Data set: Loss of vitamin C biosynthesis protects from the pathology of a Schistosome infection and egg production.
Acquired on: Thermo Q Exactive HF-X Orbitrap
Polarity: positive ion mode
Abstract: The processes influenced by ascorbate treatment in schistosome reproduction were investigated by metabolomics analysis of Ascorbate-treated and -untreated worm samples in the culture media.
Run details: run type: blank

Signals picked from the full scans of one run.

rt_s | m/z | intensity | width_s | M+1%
163 | 522.354 | 3.5e7 | 5 | 22
163 | 123.055 | 2.0e7 | 5 | 3
163 | 520.339 | 8.5e6 | 5 | 22
163 | 133.097 | 8.2e6 | 5 | 2
163 | 544.338 | 5.1e6 | 5 | 27
163 | 90.091 | 3.1e6 | 5 | -
163 | 202.180 | 2.4e6 | 6 | -
163 | 703.573 | 2.4e6 | 10 | 47
163 | 546.353 | 2.2e6 | 5 | 33
163 | 226.180 | 1.9e6 | 5 | -
163 | 494.322 | 1.9e6 | 5 | 23
163 | 570.354 | 1.6e6 | 5 | 38
167 | 74.096 | 5.8e6 | 8 | -
167 | 167.092 | 2.2e6 | 7 | 6
168 | 235.119 | 7.0e7 | 14 | -
168 | 118.086 | 9.7e6 | 8 | -
168 | 79.990 | 5.1e6 | 7 | -
168 | 105.042 | 3.4e6 | 6 | 3
168 | 178.122 | 2.1e6 | 28 | -
169 | 104.107 | 3.6e6 | 6 | 3
171 | 236.122 | 5.9e6 | 10 | 4
172 | 251.150 | 4.1e6 | 16 | 10
174 | 83.060 | 5.6e6 | 17 | -
176 | 74.096 | 4.6e6 | 5 | -
179 | 74.096 | 3.2e6 | 3 | -
183 | 74.096 | 4.7e6 | 7 | -
187 | 124.087 | 6.5e6 | 5 | -
187 | 88.076 | 3.5e6 | 26 | -
190 | 83.060 | 5.3e6 | 5 | -
190 | 74.096 | 4.7e6 | 6 | -
191 | 212.095 | 2.7e7 | 40 | 4
191 | 118.086 | 8.6e6 | 13 | -
191 | 144.982 | 8.4e6 | 21 | -
191 | 134.081 | 1.6e6 | 21 | -
192 | 210.079 | 4.1e7 | 40 | 5
192 | 355.063 | 8.0e6 | 11 | 13
193 | 332.330 | 3.4e6 | 25 | 19
193 | 208.118 | 2.9e6 | 24 | 6
194 | 118.086 | 9.6e6 | 17 | -
194 | 186.221 | 2.7e6 | 13 | 7
194 | 248.035 | 2.2e6 | 31 | 7
194 | 272.294 | 2.1e6 | 21 | 15
194 | 232.061 | 1.7e6 | 45 | -
198 | 83.060 | 5.6e6 | 9 | -
198 | 146.980 | 1.8e6 | 10 | -
201 | 284.330 | 3.7e6 | 18 | 13
201 | 304.299 | 1.7e6 | 22 | -
206 | 244.263 | 5.2e6 | 14 | 9
206 | 74.096 | 3.8e6 | 8 | -
206 | 188.070 | 3.1e6 | 10 | 9
206 | 86.096 | 2.3e6 | 5 | -
207 | 83.060 | 5.8e6 | 8 | -
213 | 118.122 | 3.3e6 | 13 | -
214 | 83.060 | 5.4e6 | 13 | -
215 | 118.086 | 6.0e6 | 13 | -
215 | 178.122 | 3.1e6 | 57 | -
222 | 74.096 | 2.6e6 | 8 | -
223 | 118.122 | 6.6e6 | 8 | -
223 | 202.180 | 5.5e6 | 15 | 7
227 | 74.096 | 3.5e6 | 13 | -
227 | 171.149 | 1.6e6 | 48 | -
230 | 114.066 | 1.8e6 | 12 | -
231 | 118.122 | 7.8e6 | 7 | 3
233 | 118.086 | 5.6e6 | 7 | -
233 | 86.096 | 2.8e6 | 30 | 4
235 | 114.066 | 3.3e6 | 5 | -
235 | 124.087 | 2.1e6 | 13 | -
235 | 194.138 | 1.7e6 | 5 | 5
236 | 150.112 | 5.3e6 | 7 | 2
242 | 118.086 | 1.0e7 | 19 | -
242 | 83.060 | 5.4e6 | 7 | -
242 | 74.096 | 3.8e6 | 15 | -
244 | 114.066 | 1.1e7 | 8 | -
245 | 86.096 | 2.0e6 | 5 | -
248 | 114.066 | 1.9e7 | 9 | -
249 | 134.117 | 1.8e7 | 5 | 3
249 | 86.096 | 2.6e6 | 6 | -
250 | 83.060 | 6.1e6 | 14 | -
251 | 134.117 | 1.3e7 | 6 | 4
256 | 114.066 | 2.8e7 | 9 | -
257 | 210.079 | 3.5e7 | 12 | 4
257 | 248.035 | 5.3e6 | 10 | 4
257 | 232.061 | 3.8e6 | 8 | 5
257 | 268.132 | 3.7e6 | 20 | 5
257 | 323.137 | 3.2e6 | 6 | 7
258 | 118.086 | 7.9e6 | 3 | -
262 | 210.133 | 5.1e7 | 9 | 7
264 | 114.066 | 3.3e7 | 6 | 2
264 | 74.096 | 7.4e6 | 7 | -
264 | 134.117 | 2.0e6 | 3 | -
273 | 170.128 | 2.8e6 | 9 | -
274 | 232.115 | 1.7e7 | 13 | 4
274 | 74.096 | 8.7e6 | 14 | 3
274 | 88.076 | 2.9e6 | 17 | -
274 | 95.060 | 1.6e6 | 54 | -
278 | 170.128 | 2.7e6 | 5 | -
278 | 120.080 | 2.1e6 | 9 | -
279 | 83.060 | 8.0e6 | 23 | -
280 | 210.133 | 2.1e8 | 22 | 8
280 | 137.046 | 6.6e6 | 20 | 3
